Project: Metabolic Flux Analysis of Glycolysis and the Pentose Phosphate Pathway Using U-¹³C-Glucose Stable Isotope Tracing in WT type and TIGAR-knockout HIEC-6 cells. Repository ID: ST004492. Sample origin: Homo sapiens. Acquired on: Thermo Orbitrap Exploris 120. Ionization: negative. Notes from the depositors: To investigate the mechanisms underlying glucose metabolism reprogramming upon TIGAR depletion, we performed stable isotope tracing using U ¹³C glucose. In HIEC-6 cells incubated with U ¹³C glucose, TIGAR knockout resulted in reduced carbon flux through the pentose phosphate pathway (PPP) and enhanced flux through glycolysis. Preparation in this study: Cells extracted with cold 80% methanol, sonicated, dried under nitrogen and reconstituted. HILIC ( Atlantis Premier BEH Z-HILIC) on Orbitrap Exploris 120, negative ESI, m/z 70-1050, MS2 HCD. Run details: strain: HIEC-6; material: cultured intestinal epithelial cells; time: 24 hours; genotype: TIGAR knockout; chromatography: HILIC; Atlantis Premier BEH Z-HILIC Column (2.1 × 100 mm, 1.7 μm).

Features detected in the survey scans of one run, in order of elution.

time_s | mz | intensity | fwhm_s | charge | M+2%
133 | 141.017 | 1.0e6 | 8 | - | -
133 | 114.949 | 2.9e5 | 1 | - | -
135 | 212.090 | 1.8e6 | 2 | - | -
135 | 317.148 | 7.4e5 | 3 | 1 | -
135 | 412.105 | 6.2e5 | 4 | 1 | -
135 | 272.099 | 2.7e5 | 6 | - | -
135 | 411.107 | 2.4e5 | 3 | - | -
135 | 209.155 | 6.4e5 | 7 | - | -
135 | 267.091 | 3.0e5 | 2 | - | -
135 | 364.282 | 2.8e5 | 2 | 1 | -
135 | 482.181 | 2.2e5 | 3 | - | -
136 | 388.060 | 8.4e5 | 4 | 1 | 40
136 | 306.049 | 6.5e5 | 6 | 1 | -
136 | 253.145 | 3.8e5 | 6 | - | -
136 | 293.043 | 2.3e5 | 3 | - | -
136 | 215.065 | 7.4e5 | 4 | - | -
136 | 153.031 | 7.2e5 | 2 | - | -
136 | 483.178 | 5.6e5 | 3 | 1 | -
136 | 202.038 | 2.4e5 | 5 | - | -
136 | 377.123 | 1.7e6 | 4 | - | -
136 | 307.047 | 1.5e6 | 7 | 1 | -
136 | 115.921 | 1.5e6 | 3 | - | -
136 | 160.936 | 1.4e6 | 2 | - | -
136 | 117.929 | 1.1e6 | 3 | - | -
136 | 246.028 | 9.5e5 | 5 | 1 | 42
136 | 531.197 | 7.6e5 | 3 | 1 | -
136 | 319.097 | 5.4e5 | 4 | 1 | 10
136 | 247.026 | 3.9e5 | 5 | 1 | -
136 | 359.150 | 3.9e5 | 3 | 1 | -
136 | 293.175 | 3.2e5 | 5 | 1 | -
136 | 118.927 | 3.0e5 | 4 | - | -
136 | 602.270 | 2.6e5 | 2 | 1 | -
136 | 504.263 | 2.0e5 | 4 | - | -
136 | 100.934 | 1.6e6 | 2 | - | -
136 | 448.196 | 1.5e6 | 3 | - | -
136 | 317.102 | 1.0e6 | 4 | - | -
136 | 381.095 | 7.2e5 | 3 | 1 | -
136 | 203.087 | 7.1e5 | 4 | - | -
136 | 288.077 | 4.4e5 | 6 | 1 | -
136 | 201.071 | 3.6e5 | 4 | 1 | 24
137 | 134.895 | 8.7e5 | 2 | - | -
137 | 353.078 | 5.9e5 | 3 | - | -
137 | 530.199 | 5.9e5 | 3 | - | -
137 | 379.118 | 5.5e5 | 3 | - | -
137 | 265.951 | 5.2e5 | 3 | - | -
137 | 299.138 | 5.2e5 | 4 | 1 | -
137 | 262.952 | 5.0e5 | 3 | - | -
137 | 263.954 | 3.9e5 | 4 | - | -
137 | 355.074 | 3.2e5 | 4 | - | -
137 | 450.191 | 3.0e5 | 3 | 1 | 31
137 | 336.110 | 3.0e5 | 4 | 1 | -
137 | 380.097 | 2.1e5 | 3 | - | -
137 | 101.934 | 2.0e5 | 3 | - | -
137 | 212.090 | 1.9e6 | 2 | 1 | -
137 | 202.079 | 9.6e5 | 4 | - | -
137 | 379.124 | 7.7e5 | 4 | - | -
137 | 283.003 | 7.2e5 | 5 | - | -
137 | 285.977 | 6.7e5 | 3 | - | -
137 | 222.982 | 6.4e5 | 4 | - | -
137 | 188.046 | 5.5e5 | 4 | 1 | 33
137 | 114.934 | 4.8e5 | 5 | - | -
137 | 265.148 | 4.1e5 | 5 | 1 | -
137 | 365.167 | 2.9e5 | 4 | - | -
137 | 697.228 | 2.9e5 | 4 | 1 | 18
137 | 613.200 | 2.4e5 | 4 | 1 | -
137 | 285.000 | 2.3e5 | 5 | - | -
137 | 224.979 | 2.3e5 | 4 | - | -
137 | 236.105 | 2.2e5 | 5 | - | -
137 | 265.037 | 5.5e5 | 6 | - | -
137 | 240.992 | 3.1e5 | 4 | - | -
137 | 343.172 | 2.5e5 | 4 | - | -
137 | 146.966 | 2.5e5 | 6 | - | -
137 | 308.045 | 2.4e5 | 6 | - | -
137 | 696.230 | 2.4e5 | 3 | - | -
137 | 267.949 | 2.1e5 | 3 | - | -
138 | 100.934 | 1.6e6 | 2 | - | -
138 | 460.123 | 3.9e5 | 6 | - | -
138 | 195.906 | 4.7e5 | 9 | - | -
138 | 459.126 | 2.6e5 | 6 | - | -
139 | 188.046 | 2.7e5 | 2 | - | -
140 | 191.984 | 3.9e5 | 1 | - | -
140 | 168.836 | 4.0e5 | 3 | - | -
140 | 141.017 | 1.1e6 | 3 | 1 | -
140 | 131.091 | 5.3e5 | 3 | - | -
141 | 255.098 | 2.1e5 | 4 | - | -
141 | 134.895 | 1.1e6 | 2 | - | -
141 | 191.984 | 4.3e5 | 2 | - | -
141 | 181.051 | 2.3e5 | 1 | - | -
142 | 116.972 | 2.4e5 | 1 | - | -
142 | 141.017 | 1.2e6 | 3 | - | -
142 | 168.836 | 4.6e5 | 2 | - | -
142 | 211.929 | 2.2e5 | 6 | - | -
142 | 217.003 | 8.5e5 | 2 | - | -
142 | 216.854 | 2.2e5 | 7 | - | -
142 | 189.034 | 2.2e5 | 4 | - | -
142 | 132.012 | 2.2e5 | 1 | - | -
143 | 201.026 | 4.7e5 | 17 | 1 | -
143 | 142.925 | 4.4e5 | 2 | - | -
143 | 116.972 | 2.2e5 | 2 | - | -
143 | 168.836 | 4.3e5 | 4 | - | -
143 | 165.837 | 4.2e5 | 7 | - | -
143 | 163.840 | 4.2e5 | 7 | - | -
143 | 242.078 | 2.6e5 | 3 | 1 | -
143 | 132.012 | 1.2e6 | 1 | - | -
143 | 181.051 | 3.5e5 | 4 | 1 | -
144 | 224.907 | 1.8e6 | 1 | - | -
144 | 125.875 | 6.7e5 | 1 | - | -
144 | 148.921 | 2.1e5 | 2 | - | -
144 | 117.929 | 4.9e5 | 2 | - | -
145 | 141.017 | 9.6e5 | 7 | - | -
145 | 149.919 | 3.0e5 | 5 | - | -
145 | 214.016 | 5.2e5 | 4 | 1 | 5
145 | 287.902 | 2.5e5 | 4 | - | -
145 | 260.883 | 1.6e6 | 5 | - | -
145 | 262.880 | 9.7e5 | 5 | - | -
145 | 159.939 | 5.5e5 | 5 | - | -
145 | 248.951 | 4.3e5 | 5 | 1 | -
145 | 171.077 | 3.5e5 | 3 | - | -
145 | 356.929 | 3.1e5 | 4 | - | -
145 | 189.971 | 3.0e5 | 7 | - | -
145 | 148.921 | 2.8e5 | 3 | - | -
145 | 358.924 | 2.0e5 | 4 | - | -
145 | 287.014 | 1.2e6 | 4 | - | -
145 | 142.925 | 3.9e5 | 7 | - | -
145 | 384.945 | 2.1e5 | 3 | - | -
145 | 383.948 | 2.0e5 | 4 | - | -
146 | 359.923 | 9.3e5 | 4 | - | -
146 | 216.990 | 4.4e5 | 6 | - | -
146 | 215.067 | 4.7e5 | 2 | - | -
146 | 203.082 | 2.8e5 | 1 | - | -
146 | 381.971 | 7.2e5 | 4 | 1 | -
146 | 117.929 | 6.0e5 | 2 | - | -
146 | 321.950 | 5.8e5 | 4 | - | -
146 | 454.969 | 5.2e5 | 3 | 1 | -
146 | 168.025 | 9.7e5 | 3 | - | -
146 | 209.155 | 5.4e5 | 2 | 1 | -
147 | 223.909 | 2.0e5 | 5 | - | -
147 | 100.934 | 1.8e6 | 2 | - | -
147 | 125.875 | 1.1e6 | 4 | - | -
147 | 285.089 | 9.7e5 | 3 | 1 | 6
147 | 208.056 | 4.9e5 | 1 | - | -
147 | 319.027 | 3.5e5 | 3 | - | -
147 | 383.020 | 2.3e5 | 3 | - | -
147 | 451.119 | 1.3e6 | 3 | 1 | -
147 | 453.044 | 1.0e6 | 3 | 1 | 7
147 | 320.025 | 7.2e5 | 4 | - | -
147 | 204.086 | 4.8e5 | 1 | - | -
147 | 338.995 | 3.8e5 | 3 | - | -
147 | 127.872 | 3.7e5 | 5 | - | -
147 | 285.977 | 3.5e5 | 3 | - | -
147 | 265.951 | 3.2e5 | 4 | - | -
147 | 275.037 | 2.7e5 | 3 | - | -
147 | 202.038 | 2.0e5 | 5 | - | -
148 | 171.077 | 1.1e6 | 2 | 1 | -
148 | 215.067 | 9.5e5 | 2 | 1 | -
148 | 265.037 | 3.5e5 | 5 | - | -
148 | 247.026 | 3.1e5 | 4 | - | -
148 | 450.121 | 2.6e5 | 3 | - | -
148 | 263.954 | 2.5e5 | 3 | - | -
148 | 355.003 | 2.5e5 | 4 | - | -
148 | 188.046 | 2.4e5 | 4 | - | -
148 | 101.934 | 2.3e5 | 3 | - | -
148 | 168.012 | 2.2e5 | 3 | - | -
148 | 354.076 | 2.1e6 | 3 | 1 | 32
148 | 115.921 | 1.5e6 | 2 | - | -
148 | 380.046 | 1.4e6 | 4 | - | -
148 | 283.164 | 1.3e6 | 3 | 1 | -
148 | 307.047 | 9.3e5 | 6 | 1 | -
148 | 212.090 | 9.2e5 | 5 | 1 | -
148 | 377.123 | 7.0e5 | 3 | - | -
148 | 246.028 | 6.2e5 | 4 | 1 | 35
148 | 317.102 | 5.9e5 | 3 | 1 | 42
148 | 448.196 | 3.8e5 | 3 | - | -
148 | 316.890 | 3.7e5 | 5 | - | -
148 | 283.003 | 3.3e5 | 6 | - | -
148 | 306.049 | 3.3e5 | 5 | 1 | 36
148 | 288.077 | 2.6e5 | 5 | 1 | -
148 | 120.032 | 2.4e5 | 107 | - | -
148 | 449.194 | 1.0e6 | 2 | 1 | -
148 | 117.929 | 9.4e5 | 3 | 1 | -
148 | 202.079 | 9.3e5 | 5 | - | -
148 | 136.892 | 7.6e5 | 5 | - | -
148 | 209.155 | 5.2e5 | 4 | - | -
148 | 114.934 | 4.3e5 | 8 | - | -
148 | 222.982 | 3.8e5 | 4 | - | -
148 | 94.981 | 3.8e5 | 2 | - | -
148 | 262.953 | 3.1e5 | 3 | - | -
148 | 253.145 | 2.9e5 | 6 | 1 | -
148 | 131.084 | 2.9e5 | 2 | - | -
148 | 293.175 | 2.9e5 | 5 | 1 | -
148 | 135.895 | 2.5e5 | 9 | - | -
148 | 379.118 | 2.5e5 | 3 | - | -
148 | 353.078 | 2.5e5 | 3 | - | -
148 | 344.051 | 2.2e5 | 2 | - | -
148 | 100.934 | 1.7e6 | 3 | - | -
148 | 157.037 | 9.3e5 | 2 | - | -
148 | 521.192 | 2.9e5 | 3 | - | -
148 | 476.143 | 2.9e5 | 2 | - | -
148 | 201.071 | 2.8e5 | 4 | - | -
148 | 236.953 | 2.4e5 | 7 | - | -
148 | 118.927 | 2.1e5 | 7 | - | -
149 | 522.189 | 4.9e5 | 3 | 1 | -
149 | 524.114 | 3.8e5 | 3 | 1 | -
149 | 265.148 | 3.3e5 | 4 | - | -
149 | 114.031 | 3.0e5 | 2 | - | -
149 | 97.004 | 2.3e5 | 2 | - | -
149 | 249.055 | 2.0e5 | 5 | - | -
149 | 427.071 | 6.6e5 | 3 | 1 | 32
149 | 356.159 | 5.5e5 | 3 | 1 | -
149 | 159.093 | 5.3e5 | 3 | - | -
149 | 428.996 | 5.2e5 | 3 | 1 | 39
149 | 358.084 | 4.5e5 | 3 | 1 | -
149 | 168.989 | 2.6e5 | 15 | - | -
149 | 241.007 | 2.1e5 | 3 | - | -
149 | 595.184 | 2.1e5 | 2 | 1 | -
149 | 116.051 | 5.6e5 | 2 | 1 | -
149 | 261.041 | 3.9e5 | 3 | 1 | 34
149 | 390.097 | 3.1e5 | 4 | - | -
149 | 500.067 | 2.7e5 | 2 | 1 | 26
149 | 331.954 | 8.1e5 | 3 | 1 | 59
149 | 429.154 | 5.6e5 | 3 | 1 | -
149 | 142.066 | 2.2e5 | 3 | - | -
150 | 225.065 | 5.0e5 | 4 | - | -
150 | 314.993 | 2.9e5 | 6 | - | -
150 | 391.094 | 2.1e5 | 3 | - | -
150 | 319.023 | 3.0e5 | 3 | - | -
150 | 285.085 | 4.6e5 | 4 | 1 | -
151 | 160.936 | 1.6e6 | 8 | - | -
151 | 159.939 | 6.6e5 | 9 | - | -
152 | 168.836 | 5.7e5 | 2 | - | -
152 | 163.840 | 5.0e5 | 3 | - | -
152 | 165.837 | 4.6e5 | 3 | - | -
152 | 141.017 | 1.1e6 | 2 | - | -
152 | 170.833 | 7.5e5 | 4 | 1 | 59
152 | 117.929 | 4.9e5 | 1 | - | -
153 | 256.059 | 2.0e5 | 3 | - | -
153 | 191.984 | 4.4e5 | 2 | - | -
154 | 263.097 | 1.9e6 | 2 | 1 | 5
154 | 217.109 | 1.3e6 | 2 | 1 | -
154 | 147.068 | 1.1e6 | 2 | 1 | -
154 | 115.921 | 4.8e5 | 2 | - | -
154 | 399.161 | 3.5e5 | 2 | 1 | -
154 | 233.087 | 1.9e6 | 2 | 1 | 5
154 | 289.131 | 1.4e6 | 2 | 1 | -
154 | 100.934 | 1.0e6 | 2 | - | -
154 | 153.067 | 8.2e5 | 2 | 1 | -
154 | 201.026 | 5.3e5 | 17 | - | -
154 | 238.095 | 3.0e5 | 2 | - | -
154 | 257.104 | 2.3e5 | 2 | 1 | -
155 | 145.053 | 2.8e5 | 2 | - | -
155 | 255.110 | 5.0e5 | 2 | 1 | -
155 | 85.004 | 3.5e5 | 20 | - | -
155 | 228.099 | 3.2e5 | 2 | 1 | -
155 | 217.003 | 9.6e5 | 13 | 1 | -
155 | 357.062 | 2.6e5 | 6 | 1 | -
156 | 168.836 | 2.5e5 | 1 | - | -
156 | 141.017 | 1.3e6 | 5 | - | -
156 | 191.984 | 4.8e5 | 3 | - | -
156 | 117.929 | 4.5e5 | 4 | - | -
157 | 170.833 | 9.9e5 | 3 | 1 | 54
157 | 211.929 | 3.2e5 | 8 | - | -
157 | 304.979 | 3.0e5 | 5 | - | -
157 | 174.829 | 2.4e5 | 5 | - | -
157 | 118.918 | 2.3e5 | 1 | - | -
158 | 194.906 | 2.0e6 | 2 | - | -
158 | 217.003 | 9.0e5 | 9 | - | -
158 | 165.837 | 6.1e5 | 4 | - | -
158 | 167.834 | 2.1e5 | 4 | - | -
159 | 141.017 | 1.3e6 | 2 | 1 | -
159 | 170.833 | 1.0e6 | 8 | - | -
159 | 168.836 | 6.9e5 | 5 | - | -
159 | 163.840 | 6.3e5 | 4 | - | -
159 | 191.984 | 4.7e5 | 7 | - | -
159 | 168.836 | 6.2e5 | 1 | - | -
159 | 282.084 | 3.5e5 | 3 | - | -
160 | 238.913 | 3.4e5 | 10 | - | -
160 | 117.929 | 5.5e5 | 4 | - | -
160 | 159.939 | 4.8e5 | 3 | - | -
160 | 142.925 | 3.4e5 | 9 | - | -
161 | 149.047 | 3.6e5 | 1 | - | -
161 | 170.997 | 2.3e5 | 2 | - | -
161 | 100.934 | 1.3e6 | 1 | - | -
161 | 253.145 | 2.0e5 | 5 | - | -
161 | 156.078 | 5.0e5 | 3 | - | -
161 | 128.035 | 3.8e5 | 2 | - | -
161 | 264.982 | 3.5e5 | 5 | - | -
161 | 282.993 | 3.3e5 | 5 | - | -
161 | 373.958 | 2.7e5 | 3 | - | -
161 | 282.000 | 2.6e5 | 2 | - | -
161 | 390.986 | 3.0e5 | 4 | 1 | -
161 | 151.061 | 2.6e5 | 4 | - | -
161 | 504.061 | 2.3e5 | 2 | - | -
161 | 355.010 | 2.2e5 | 4 | - | -
162 | 115.921 | 1.3e6 | 2 | - | -
162 | 215.023 | 8.4e5 | 3 | 1 | 5
162 | 353.014 | 4.7e5 | 3 | - | -
162 | 195.906 | 4.2e5 | 9 | - | -
162 | 258.949 | 4.2e5 | 4 | - | -
162 | 335.051 | 3.7e5 | 3 | 1 | 16
162 | 585.066 | 3.4e5 | 3 | 1 | 15
162 | 265.980 | 3.0e5 | 4 | - | -
162 | 584.069 | 2.9e5 | 3 | - | -
162 | 393.982 | 2.9e5 | 2 | - | -
162 | 100.934 | 1.6e6 | 2 | - | -
162 | 230.047 | 1.2e6 | 4 | 1 | 6
162 | 233.021 | 1.1e6 | 3 | - | -
162 | 283.908 | 9.3e5 | 3 | 1 | 42
162 | 280.909 | 8.7e5 | 4 | - | -
162 | 240.938 | 8.6e5 | 4 | 1 | 33
162 | 281.911 | 8.1e5 | 3 | 1 | -
162 | 136.892 | 8.0e5 | 11 | - | -
162 | 206.002 | 6.7e5 | 4 | - | -
162 | 413.036 | 6.6e5 | 4 | - | -
162 | 100.040 | 6.4e5 | 3 | 1 | -
162 | 502.066 | 5.7e5 | 2 | - | -
162 | 388.991 | 5.7e5 | 3 | - | -
162 | 176.084 | 5.2e5 | 2 | - | -
162 | 150.040 | 5.2e5 | 3 | - | -
162 | 209.155 | 4.6e5 | 6 | - | -
162 | 417.008 | 4.4e5 | 2 | - | -
162 | 135.895 | 3.4e5 | 8 | - | -
162 | 496.036 | 2.8e5 | 4 | 1 | 10
162 | 306.033 | 2.8e5 | 5 | - | -
162 | 307.023 | 2.7e5 | 3 | - | -
162 | 293.175 | 2.2e5 | 5 | 1 | -
162 | 495.039 | 2.1e5 | 4 | - | -
162 | 101.934 | 2.0e5 | 3 | - | -
162 | 115.921 | 1.1e6 | 2 | - | -
162 | 263.985 | 7.4e5 | 5 | - | -
162 | 117.929 | 6.3e5 | 3 | - | -
162 | 324.006 | 3.9e5 | 5 | 1 | 26
162 | 303.934 | 5.0e5 | 4 | 1 | 35
162 | 415.031 | 2.6e5 | 4 | - | -
163 | 300.959 | 5.0e5 | 6 | - | -
163 | 159.939 | 4.9e5 | 1 | - | -
163 | 176.895 | 2.0e5 | 7 | - | -
163 | 158.939 | 1.6e6 | 1 | - | -
163 | 160.936 | 1.1e6 | 1 | - | -
163 | 325.004 | 9.9e5 | 5 | - | -
164 | 117.929 | 5.4e5 | 1 | - | -
164 | 114.949 | 2.9e5 | 8 | - | -
164 | 159.939 | 4.8e5 | 2 | - | -
165 | 141.017 | 1.1e6 | 2 | - | -
165 | 191.984 | 4.7e5 | 4 | - | -
165 | 89.024 | 1.1e6 | 1 | - | -
165 | 88.040 | 8.8e5 | 1 | - | -
165 | 168.836 | 6.5e5 | 4 | - | -
165 | 163.840 | 5.0e5 | 6 | - | -
165 | 263.067 | 2.4e5 | 2 | - | -
166 | 174.957 | 3.9e5 | 3 | - | -
166 | 273.986 | 2.4e5 | 4 | - | -
167 | 186.046 | 8.0e5 | 1 | - | -
167 | 319.029 | 2.4e5 | 3 | - | -
167 | 118.031 | 7.9e5 | 4 | - | -
167 | 319.131 | 6.4e5 | 2 | 1 | -
167 | 146.082 | 5.5e5 | 3 | - | -
167 | 316.121 | 3.0e5 | 2 | - | -
167 | 115.021 | 2.7e5 | 2 | - | -
167 | 91.029 | 2.2e5 | 4 | - | -
167 | 316.034 | 2.1e5 | 3 | - | -
167 | 207.058 | 1.9e6 | 5 | - | -
167 | 237.986 | 4.7e5 | 4 | - | -
167 | 203.082 | 2.4e5 | 4 | - | -
167 | 134.895 | 1.2e6 | 2 | - | -
167 | 241.994 | 1.1e6 | 5 | - | -
167 | 178.844 | 9.6e5 | 1 | - | -
167 | 240.996 | 6.5e5 | 4 | - | -
167 | 227.032 | 6.3e5 | 3 | - | -
167 | 333.127 | 5.3e5 | 2 | - | -
167 | 176.973 | 4.0e5 | 5 | - | -
167 | 184.929 | 2.6e5 | 7 | - | -
167 | 117.034 | 2.5e5 | 3 | - | -
168 | 186.046 | 1.2e6 | 2 | 1 | 33
168 | 238.984 | 7.0e5 | 4 | - | -
168 | 74.024 | 6.2e5 | 4 | - | -
168 | 201.071 | 5.6e5 | 3 | - | -
168 | 224.022 | 4.8e5 | 3 | - | -
168 | 298.030 | 2.5e5 | 2 | - | -
168 | 300.027 | 2.3e5 | 2 | - | -
168 | 91.050 | 2.2e5 | 4 | - | -
168 | 90.028 | 1.4e6 | 4 | - | -
168 | 203.087 | 1.2e6 | 4 | - | -
168 | 90.019 | 6.4e5 | 4 | - | -
168 | 249.988 | 5.1e5 | 5 | - | -
168 | 246.978 | 4.4e5 | 4 | - | -
168 | 242.991 | 3.4e5 | 4 | - | -
168 | 239.978 | 2.5e5 | 4 | - | -
168 | 78.919 | 2.0e6 | 1 | - | -
168 | 204.048 | 1.2e6 | 5 | - | -
168 | 255.735 | 2.4e5 | 2 | - | -
168 | 149.993 | 2.1e5 | 10 | - | -
168 | 260.731 | 8.4e5 | 2 | - | -
168 | 262.728 | 4.6e5 | 2 | - | -
168 | 209.788 | 4.4e5 | 3 | - | -
168 | 207.790 | 3.9e5 | 3 | - | -
168 | 130.051 | 3.5e5 | 4 | - | -
168 | 304.680 | 3.4e5 | 2 | - | -
168 | 302.683 | 3.2e5 | 2 | - | -
168 | 251.739 | 2.5e5 | 1 | - | -
168 | 211.785 | 2.5e5 | 2 | - | -
